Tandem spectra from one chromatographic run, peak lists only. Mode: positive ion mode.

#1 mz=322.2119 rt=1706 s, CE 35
	234.141 (4309)
	251.136 (3730)
	305.211 (9999)

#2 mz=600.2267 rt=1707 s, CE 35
	297.951 (5063)
	423.092 (2624)
	429.419 (2573)
	438.419 (2219)
	453.225 (2690)
	467.727 (2236)
	468.425 (2971)
	564.689 (3462)
	569.806 (2654)
	582.244 (9999)

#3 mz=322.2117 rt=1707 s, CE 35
	234.133 (4743)
	251.098 (4113)
	305.223 (9999)

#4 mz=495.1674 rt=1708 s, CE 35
	319.167 (9999)

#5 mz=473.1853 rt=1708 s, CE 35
	182.114 (5073)
	311.194 (9999)
	322.214 (1484)
	344.283 (1130)
	355.057 (4450)
	373.073 (1445)
	429.239 (1377)
	454.196 (1167)
	455.311 (3200)
	456.040 (1203)

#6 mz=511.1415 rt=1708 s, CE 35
	335.227 (9999)
	393.201 (1440)

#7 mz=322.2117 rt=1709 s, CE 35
	234.139 (4616)
	235.134 (1687)
	251.161 (3955)
	252.156 (1467)
	305.211 (9999)
	306.239 (5346)

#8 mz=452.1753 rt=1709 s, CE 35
	207.061 (2153)
	219.130 (2147)
	237.104 (9999)
	258.898 (2450)
	267.180 (3925)
	272.275 (2065)
	272.949 (3396)
	294.787 (2325)
	302.966 (4052)
	434.256 (4113)

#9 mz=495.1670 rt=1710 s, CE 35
	319.181 (9999)
	477.120 (202)

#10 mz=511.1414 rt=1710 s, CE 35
	335.191 (9999)
	393.110 (1650)
	465.302 (242)

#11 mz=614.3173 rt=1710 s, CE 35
	286.972 (3813)
	322.193 (4238)
	397.707 (3457)
	429.338 (4877)
	451.983 (4311)
	496.460 (9218)
	498.528 (3474)
	569.325 (5351)
	596.556 (9999)
	597.609 (4531)

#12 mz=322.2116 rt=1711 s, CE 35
	234.156 (4675)
	235.187 (1783)
	251.136 (4304)
	252.165 (1413)
	305.195 (9999)
	306.234 (4663)

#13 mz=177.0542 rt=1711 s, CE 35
	144.950 (9999)

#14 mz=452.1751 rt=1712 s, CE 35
	219.036 (2658)
	237.127 (9999)
	266.988 (6664)
	272.086 (2658)
	272.784 (3938)
	295.000 (2420)
	302.892 (6723)
	416.043 (2605)
	433.457 (2619)
	434.343 (2261)

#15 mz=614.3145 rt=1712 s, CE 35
	322.076 (4011)
	396.718 (4589)
	410.325 (5292)
	416.298 (4526)
	433.266 (4155)
	485.418 (9999)
	498.473 (5751)
	526.565 (4348)
	595.591 (7929)
	596.519 (7797)

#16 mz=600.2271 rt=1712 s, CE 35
	359.220 (4480)
	437.018 (4502)
	469.453 (4167)
	471.075 (3667)
	485.344 (3640)
	503.064 (3808)
	515.528 (6020)
	564.502 (8378)
	579.701 (9999)
	583.590 (8373)

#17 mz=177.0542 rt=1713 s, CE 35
	144.953 (9999)

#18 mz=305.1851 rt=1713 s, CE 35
	155.079 (354)
	177.078 (254)
	234.094 (9999)

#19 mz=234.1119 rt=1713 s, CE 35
	177.016 (9999)

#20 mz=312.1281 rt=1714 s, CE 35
	105.010 (251)
	230.928 (2223)
	249.034 (904)
	259.072 (475)
	266.076 (236)
	276.830 (9999)

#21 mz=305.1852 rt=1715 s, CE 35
	155.069 (388)
	177.085 (247)
	234.053 (9999)

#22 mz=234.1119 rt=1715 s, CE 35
	176.993 (9999)

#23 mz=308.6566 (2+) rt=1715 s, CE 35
	131.977 (702)
	162.026 (575)
	179.061 (1722)
	234.218 (498)
	236.267 (619)
	237.157 (541)
	277.036 (1540)
	290.088 (1579)
	291.133 (1250)
	322.321 (9999)

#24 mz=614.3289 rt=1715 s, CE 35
	425.259 (4025)
	482.083 (5004)
	485.302 (6977)
	496.435 (3942)
	498.452 (7157)
	515.739 (9384)
	528.057 (3947)
	545.933 (9862)
	580.261 (3789)
	596.458 (9999)

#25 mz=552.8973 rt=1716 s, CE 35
	391.161 (6381)
	414.220 (3427)
	423.239 (4902)
	481.471 (3386)
	498.081 (4519)
	505.979 (3527)
	507.348 (9999)
	509.374 (3376)
	534.364 (9521)
	535.385 (4519)

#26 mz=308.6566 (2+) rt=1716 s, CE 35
	133.064 (398)
	179.022 (1065)
	233.096 (378)
	236.268 (435)
	237.251 (520)
	248.791 (387)
	276.889 (1865)
	290.134 (931)
	291.181 (489)
	322.254 (9999)

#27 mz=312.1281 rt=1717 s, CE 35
	104.927 (333)
	231.102 (1975)
	249.158 (714)
	259.155 (556)
	266.027 (217)
	276.889 (9999)

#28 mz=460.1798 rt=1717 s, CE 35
	147.974 (257)
	166.008 (9999)
	443.351 (227)

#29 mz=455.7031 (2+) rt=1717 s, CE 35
	276.950 (1420)
	308.647 (1246)
	322.351 (9999)
	411.305 (1667)
	438.196 (1817)
	446.607 (1616)
	478.848 (795)
	496.743 (1032)
	525.187 (1181)
	542.674 (2369)

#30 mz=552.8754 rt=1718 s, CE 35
	309.217 (3586)
	358.900 (6523)
	391.290 (4035)
	413.215 (3706)
	414.319 (7948)
	419.150 (4043)
	478.919 (3674)
	487.656 (4804)
	534.320 (7153)
	535.243 (9999)

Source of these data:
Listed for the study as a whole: Petroselinum crispum, blank sample
Acquired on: LTQ-FT (Thermo Fisher Scientific)
Sample: cultivar: Paramount; treatment: cultivation shelf grown; tissue: root
Data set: LC-MS analysis of parsley
